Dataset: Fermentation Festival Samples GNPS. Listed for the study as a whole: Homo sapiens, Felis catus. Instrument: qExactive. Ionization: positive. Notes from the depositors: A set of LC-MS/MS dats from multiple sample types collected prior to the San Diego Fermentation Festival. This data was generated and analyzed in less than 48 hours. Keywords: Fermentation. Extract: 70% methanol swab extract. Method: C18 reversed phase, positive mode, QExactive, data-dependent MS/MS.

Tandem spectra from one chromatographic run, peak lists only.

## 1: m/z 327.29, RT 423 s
**strong, above 20% of base peak** 107.086 / 109.101 / 111.117 / 121.101 / 123.117 / 127.112 / 133.101 / 135.117 / 137.132 / 141.127 / 147.117 / 149.132 / 161.132 / 163.148 / 175.148 / 245.226 / 253.252 / 263.236

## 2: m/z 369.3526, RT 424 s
**strong, above 20% of base peak** 109.101 / 121.101 / 123.117 / 133.101 / 135.117 / 147.117 / 149.132 / 161.132 / 175.148 / 189.164 / 215.179 / 259.242 / 369.351
**medium, 5-20%** 105.070 / 107.086 / 119.086 / 203.179 / 243.210

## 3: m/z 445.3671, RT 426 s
**strong, above 20% of base peak** 105.070 / 107.086 / 109.101 / 119.086 / 121.101 / 123.117 / 133.101 / 135.117 / 145.101 / 147.117 / 159.117 / 161.133 / 163.148 / 185.132 / 191.106 / 269.190 / 409.347 / 427.357

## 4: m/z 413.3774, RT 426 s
**strong, above 20% of base peak** 159.117 / 161.132 / 173.132 / 213.164 / 255.210 / 395.367 / 413.378
**medium, 5-20%** 105.070 / 109.101 / 133.101 / 135.117 / 145.101 / 147.117 / 149.132 / 187.148 / 201.164 / 215.179 / 241.195

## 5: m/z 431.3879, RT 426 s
**strong, above 20% of base peak** 159.117 / 395.367 / 413.378
**medium, 5-20%** 109.101 / 121.101 / 123.117 / 133.101 / 135.117 / 145.101 / 147.117 / 149.133 / 161.132 / 173.132 / 187.148 / 201.164 / 213.164 / 241.195 / 255.210

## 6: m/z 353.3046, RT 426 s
**strong, above 20% of base peak** 105.070 / 107.086 / 109.101 / 111.117 / 119.086 / 121.101 / 123.117 / 133.101 / 135.117 / 137.132 / 147.117 / 149.132 / 161.132 / 163.148 / 175.148 / 189.164 / 245.226 / 263.236

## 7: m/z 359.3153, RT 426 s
**strong, above 20% of base peak** 109.101 / 111.117 / 123.117 / 341.305
**medium, 5-20%** 137.132 / 151.148 / 285.279
**weak, below 5%** 103.076

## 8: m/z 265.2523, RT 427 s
**strong, above 20% of base peak** 109.102 / 111.117 / 121.101 / 123.117 / 135.117 / 149.132 / 163.148 / 247.242 / 265.252
**medium, 5-20%** 107.086 / 111.081 / 137.133 / 139.112 / 151.148 / 165.164 / 177.164 / 191.179
**weak, below 5%** 125.132

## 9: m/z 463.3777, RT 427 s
**strong, above 20% of base peak** 107.086 / 109.101 / 119.086 / 121.101 / 123.117 / 133.101 / 135.117 / 145.101 / 147.117 / 149.132 / 155.070 / 159.117 / 163.148 / 191.107 / 341.319 / 343.335 / 427.357 / 445.369

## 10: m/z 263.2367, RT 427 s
**strong, above 20% of base peak** 109.101 / 119.085 / 121.101 / 123.117 / 133.101 / 135.117 / 147.117 / 161.132 / 175.148 / 245.226 / 263.236
**medium, 5-20%** 105.070 / 107.086 / 137.132 / 149.132 / 151.148 / 163.148 / 165.164

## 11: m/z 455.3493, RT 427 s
**strong, above 20% of base peak** 109.101 / 121.101 / 123.117 / 135.117 / 137.132 / 147.117 / 161.133 / 187.148 / 189.164 / 191.179 / 215.143 / 217.159 / 377.320 / 395.330 / 437.341 / 455.352
**medium, 5-20%** 149.133 / 159.117

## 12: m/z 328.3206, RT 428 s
**strong, above 20% of base peak** 100.076 / 107.086 / 109.102 / 111.081 / 111.117 / 114.091 / 121.101 / 123.117 / 125.096 / 128.107 / 135.117 / 139.111 / 149.133 / 163.148 / 275.274 / 293.282 / 310.309 / 328.321

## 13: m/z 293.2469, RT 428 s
**strong, above 20% of base peak** 109.101 / 121.101 / 123.117 / 135.117 / 137.132
**medium, 5-20%** 107.086 / 119.086 / 133.101 / 145.101 / 147.117 / 149.132 / 159.117 / 161.132 / 173.132 / 187.148 / 243.210 / 261.221 / 293.246

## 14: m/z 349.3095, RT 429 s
**strong, above 20% of base peak** 107.086 / 109.101 / 121.101 / 123.117 / 135.117 / 137.133 / 161.132 / 173.132 / 243.211 / 261.221 / 279.231
**medium, 5-20%** 131.086 / 147.117 / 149.132 / 159.117 / 163.111 / 163.148 / 187.148

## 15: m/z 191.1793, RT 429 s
**strong, above 20% of base peak** 121.101 / 135.117 / 191.179
**medium, 5-20%** 107.086 / 109.101 / 149.132
**weak, below 5%** 123.117 / 163.148

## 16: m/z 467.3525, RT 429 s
**strong, above 20% of base peak** 109.101 / 121.101 / 123.117 / 151.112 / 175.148 / 187.148 / 189.164 / 201.164 / 215.179 / 269.226 / 407.330 / 467.351
**medium, 5-20%** 119.086 / 133.101 / 145.101 / 159.117 / 173.132 / 199.148

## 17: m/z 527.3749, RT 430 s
**strong, above 20% of base peak** 109.101 / 123.117 / 151.112 / 175.148 / 187.148 / 189.164 / 201.164 / 269.226
**medium, 5-20%** 119.086 / 121.101 / 159.117 / 173.132 / 199.148 / 203.180 / 215.179 / 389.320 / 407.330 / 486.364

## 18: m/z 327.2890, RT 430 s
**strong, above 20% of base peak** 107.086 / 109.101 / 111.117 / 119.086 / 121.101 / 123.117 / 133.101 / 135.117 / 137.132 / 141.127 / 147.117 / 149.132 / 155.143 / 161.132 / 163.148 / 175.148 / 245.226 / 263.237

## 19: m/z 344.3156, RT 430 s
**strong, above 20% of base peak** 107.086 / 109.101 / 111.117 / 119.086 / 121.101 / 123.117 / 133.101 / 135.117 / 139.112 / 147.117 / 149.133 / 155.107 / 161.132 / 163.148 / 173.117 / 175.148 / 245.226 / 263.237

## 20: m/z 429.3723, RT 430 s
**strong, above 20% of base peak** 107.086 / 109.101 / 133.101 / 135.117 / 145.101 / 147.117 / 149.132 / 157.101 / 159.117 / 253.194 / 393.351 / 411.362 / 429.375
**medium, 5-20%** 105.070 / 121.101 / 123.117 / 175.112 / 211.148

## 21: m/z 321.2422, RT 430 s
**strong, above 20% of base peak** 151.112 / 163.112 / 165.127 / 177.127 / 275.200
**medium, 5-20%** 107.086 / 109.102 / 119.086 / 121.101 / 123.081 / 137.096 / 145.101 / 147.080 / 149.096 / 159.117 / 161.096 / 187.112 / 321.242

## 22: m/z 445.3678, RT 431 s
**strong, above 20% of base peak** 107.086 / 109.101 / 111.117 / 121.101 / 123.117 / 135.117 / 145.101 / 147.117 / 159.117 / 251.180 / 255.174 / 269.190 / 273.185 / 287.200 / 381.352 / 391.336 / 409.346 / 427.357

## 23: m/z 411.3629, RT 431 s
**strong, above 20% of base peak** 107.086 / 109.101 / 121.101 / 123.117 / 133.101 / 135.117 / 145.101 / 147.117 / 157.101 / 159.117 / 161.132 / 173.132 / 199.148 / 253.195 / 393.352 / 411.365
**medium, 5-20%** 187.148 / 213.164

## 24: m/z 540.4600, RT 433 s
**strong, above 20% of base peak** 126.091 / 138.091 / 139.075 / 156.102 / 174.113 / 522.451 / 540.464
**medium, 5-20%** 110.097 / 111.081 / 120.081 / 121.065 / 384.384
**weak, below 5%** 108.081 / 504.441

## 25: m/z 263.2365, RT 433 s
**strong, above 20% of base peak** 107.086 / 109.102 / 119.086 / 121.101 / 123.117 / 133.101 / 147.117 / 149.133 / 245.226 / 263.237
**medium, 5-20%** 105.070 / 135.117 / 137.132 / 161.132 / 163.148 / 165.164 / 175.148 / 179.179

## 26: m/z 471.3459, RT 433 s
**strong, above 20% of base peak** 107.086 / 109.101 / 121.101 / 123.117 / 135.117 / 147.117 / 149.132 / 161.133 / 231.210 / 395.368 / 471.345
**medium, 5-20%** 119.086 / 137.132 / 159.117 / 173.132 / 175.148 / 189.163 / 425.337

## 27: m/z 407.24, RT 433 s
**strong, above 20% of base peak** 323.166 / 341.177 / 343.193 / 361.203
**medium, 5-20%** 321.151 / 325.181

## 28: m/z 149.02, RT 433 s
**strong, above 20% of base peak** 105.034 / 149.023
**medium, 5-20%** 121.028
**weak, below 5%** 107.086 / 121.040 / 131.049

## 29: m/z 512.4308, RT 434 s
**strong, above 20% of base peak** 138.091 / 156.102 / 174.112 / 494.420 / 512.431
**medium, 5-20%** 110.097 / 111.081 / 120.081 / 121.065 / 126.091 / 139.075 / 476.409
**weak, below 5%** 471.349

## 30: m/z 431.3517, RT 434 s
**strong, above 20% of base peak** 109.101 / 121.101 / 135.117 / 149.133 / 163.148 / 177.164 / 275.273 / 413.335
**medium, 5-20%** 107.086 / 123.117 / 133.101 / 147.117 / 159.117 / 161.132 / 191.179 / 287.201 / 367.336 / 413.385

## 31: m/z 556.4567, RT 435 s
**strong, above 20% of base peak** 137.059 / 142.086 / 154.086 / 172.097 / 538.445
**medium, 5-20%** 136.075 / 190.107
**weak, below 5%** 111.081 / 124.076 / 155.070 / 520.438

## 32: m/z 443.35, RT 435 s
**strong, above 20% of base peak** 425.341
**medium, 5-20%** 107.086 / 109.101 / 121.101 / 123.117 / 133.101 / 135.117 / 137.132 / 147.117 / 149.132 / 161.133 / 231.211 / 383.331 / 407.329 / 443.350
**weak, below 5%** 175.148

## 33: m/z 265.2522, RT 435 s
**strong, above 20% of base peak** 107.086 / 109.101 / 111.117 / 121.101 / 123.117 / 135.117 / 149.132 / 163.148 / 177.163 / 247.242 / 265.252
**medium, 5-20%** 111.081 / 137.132 / 151.148 / 165.164 / 191.179
**weak, below 5%** 139.111 / 177.091

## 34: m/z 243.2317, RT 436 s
**strong, above 20% of base peak** 103.076 / 117.091 / 243.231
**medium, 5-20%** 131.106
**weak, below 5%** 107.086 / 109.101 / 111.117 / 121.101 / 125.096 / 130.833 / 135.117

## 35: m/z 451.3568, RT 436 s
**strong, above 20% of base peak** 107.086 / 109.101 / 121.101 / 123.117 / 133.101 / 135.117 / 137.132 / 147.117 / 175.148 / 177.164 / 187.148 / 189.164 / 201.164 / 203.179 / 215.179 / 239.179 / 241.195 / 391.335

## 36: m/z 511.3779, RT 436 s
**strong, above 20% of base peak** 107.086 / 109.101 / 119.086 / 121.101 / 133.101 / 147.117 / 161.132 / 173.132 / 175.148 / 187.148 / 189.164 / 201.164 / 203.179 / 215.179 / 391.335
**medium, 5-20%** 135.117 / 177.164 / 229.195

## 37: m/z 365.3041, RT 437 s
**strong, above 20% of base peak** 107.086 / 109.101 / 119.086 / 121.101 / 133.101 / 135.117 / 147.117 / 149.133 / 151.112 / 161.132 / 179.143 / 277.216
**medium, 5-20%** 105.070 / 125.096 / 163.112 / 171.117 / 241.195 / 259.205

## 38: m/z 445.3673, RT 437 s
**strong, above 20% of base peak** 107.086 / 109.101 / 121.101 / 133.101 / 135.116 / 145.101 / 147.116 / 173.096 / 173.132 / 241.194 / 255.174 / 269.190 / 287.200 / 381.353 / 391.338 / 409.346 / 427.356 / 445.373

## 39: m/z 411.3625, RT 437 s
**strong, above 20% of base peak** 107.086 / 109.101 / 121.101 / 123.117 / 133.101 / 135.117 / 145.101 / 147.117 / 149.132 / 157.101 / 159.117 / 161.132 / 173.132 / 177.163 / 187.148 / 199.148 / 393.353 / 411.363

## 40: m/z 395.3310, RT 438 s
**strong, above 20% of base peak** 109.101 / 121.101 / 125.133 / 133.101 / 145.101 / 147.117 / 157.101 / 159.117 / 185.132 / 199.148 / 211.148 / 213.164 / 251.179 / 253.195 / 269.190 / 293.225 / 377.319 / 395.328

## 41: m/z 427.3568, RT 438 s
**strong, above 20% of base peak** 107.086 / 109.101 / 121.101 / 123.117 / 133.101 / 135.117 / 145.101 / 147.117 / 149.132 / 159.116 / 161.132 / 205.195 / 381.351 / 409.347 / 427.358
**medium, 5-20%** 137.132 / 163.148 / 217.195

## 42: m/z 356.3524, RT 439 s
**strong, above 20% of base peak** 338.341 / 339.326
**medium, 5-20%** 109.101 / 123.117 / 356.349
**weak, below 5%** 161.096 / 249.183 / 309.901

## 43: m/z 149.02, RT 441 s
**strong, above 20% of base peak** 105.034 / 149.023
**medium, 5-20%** 121.029
**weak, below 5%** 107.086 / 121.101 / 131.049

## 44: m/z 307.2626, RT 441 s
**strong, above 20% of base peak** 109.101 / 121.101 / 123.117 / 135.117 / 137.132 / 243.210 / 261.221
**medium, 5-20%** 107.086 / 131.085 / 133.101 / 147.117 / 149.132 / 159.117 / 161.132 / 163.148 / 173.132 / 187.148 / 307.263

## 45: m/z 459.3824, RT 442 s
**strong, above 20% of base peak** 107.086 / 109.101 / 119.086 / 121.101 / 123.117 / 133.101 / 135.117 / 147.117 / 161.132 / 189.164 / 191.179 / 193.122 / 203.179 / 221.190 / 249.185 / 287.235 / 423.362 / 441.372

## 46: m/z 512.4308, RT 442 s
**strong, above 20% of base peak** 126.091 / 138.091 / 156.102 / 174.112 / 494.420 / 512.433
**medium, 5-20%** 110.097 / 120.081 / 121.065 / 139.075 / 154.086

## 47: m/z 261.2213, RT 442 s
**strong, above 20% of base peak** 121.101 / 135.117 / 149.132 / 163.148 / 243.210 / 261.221
**medium, 5-20%** 107.086 / 109.101 / 119.086 / 131.086 / 133.101 / 145.101 / 147.117 / 159.117 / 161.132 / 173.132 / 177.164 / 187.148

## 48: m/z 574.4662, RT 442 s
**strong, above 20% of base peak** 136.075 / 137.060 / 142.086 / 154.086 / 172.097 / 190.107 / 538.446 / 556.458
**medium, 5-20%** 108.081 / 155.070 / 520.434
**weak, below 5%** 109.065 / 111.081 / 124.076

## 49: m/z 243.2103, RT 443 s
**strong, above 20% of base peak** 173.132 / 243.210
**medium, 5-20%** 105.070 / 109.101 / 119.086 / 121.101 / 131.086 / 133.101 / 135.117 / 145.101 / 147.117 / 149.132 / 159.117 / 161.132 / 187.148 / 201.163
**weak, below 5%** 175.148 / 215.179

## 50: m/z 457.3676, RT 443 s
**strong, above 20% of base peak** 137.132 / 243.210 / 301.216 / 411.362 / 439.357
**medium, 5-20%** 109.101 / 121.101 / 123.117 / 135.117 / 175.148 / 221.153 / 245.226 / 303.231 / 315.232 / 343.263 / 393.352 / 421.346 / 457.374

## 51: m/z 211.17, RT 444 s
**strong, above 20% of base peak** 105.070 / 119.086 / 123.117 / 147.117 / 165.127
**medium, 5-20%** 107.086 / 109.065 / 121.101 / 137.132 / 211.170
**weak, below 5%** 149.059

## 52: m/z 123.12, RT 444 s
**strong, above 20% of base peak** 123.080 / 123.092 / 123.117
**weak, below 5%** 123.044

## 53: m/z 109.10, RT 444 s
**strong, above 20% of base peak** 109.101
**medium, 5-20%** 107.086

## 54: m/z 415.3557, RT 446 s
**strong, above 20% of base peak** 109.102 / 177.128 / 379.336 / 397.346 / 415.357
**medium, 5-20%** 107.086 / 119.086 / 121.102 / 123.117 / 133.101 / 135.117 / 137.132 / 147.117 / 149.132 / 159.117 / 187.148 / 229.159 / 239.179

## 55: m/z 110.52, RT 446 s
**strong, above 20% of base peak** 102.957

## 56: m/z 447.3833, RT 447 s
**strong, above 20% of base peak** 109.101 / 149.132 / 175.111 / 253.194 / 393.352 / 406.329 / 411.361 / 429.374
**medium, 5-20%** 107.086 / 111.117 / 121.101 / 135.117 / 145.101 / 147.117 / 157.101 / 161.132 / 303.269 / 383.365

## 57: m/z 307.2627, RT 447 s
**strong, above 20% of base peak** 109.101 / 121.101 / 123.117 / 135.117 / 137.132 / 243.211 / 261.221 / 307.262
**medium, 5-20%** 107.086 / 131.086 / 133.102 / 145.101 / 147.117 / 149.132 / 159.116 / 161.132 / 173.132 / 187.148

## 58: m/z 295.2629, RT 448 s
**strong, above 20% of base peak** 105.070 / 107.086 / 109.101 / 111.117 / 119.086 / 121.101 / 123.117 / 133.101 / 135.117 / 147.117 / 149.132 / 161.132 / 163.148 / 175.148 / 231.210 / 245.226 / 249.221 / 263.236

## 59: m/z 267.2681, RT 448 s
**strong, above 20% of base peak** 109.101 / 123.117
**medium, 5-20%** 111.117
**weak, below 5%** 137.132

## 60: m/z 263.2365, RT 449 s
**strong, above 20% of base peak** 109.101 / 121.101 / 123.117 / 133.101 / 147.117 / 149.132 / 161.132 / 245.226 / 263.237
**medium, 5-20%** 105.070 / 107.086 / 119.086 / 135.117 / 137.132 / 163.148 / 165.164 / 175.148 / 189.164
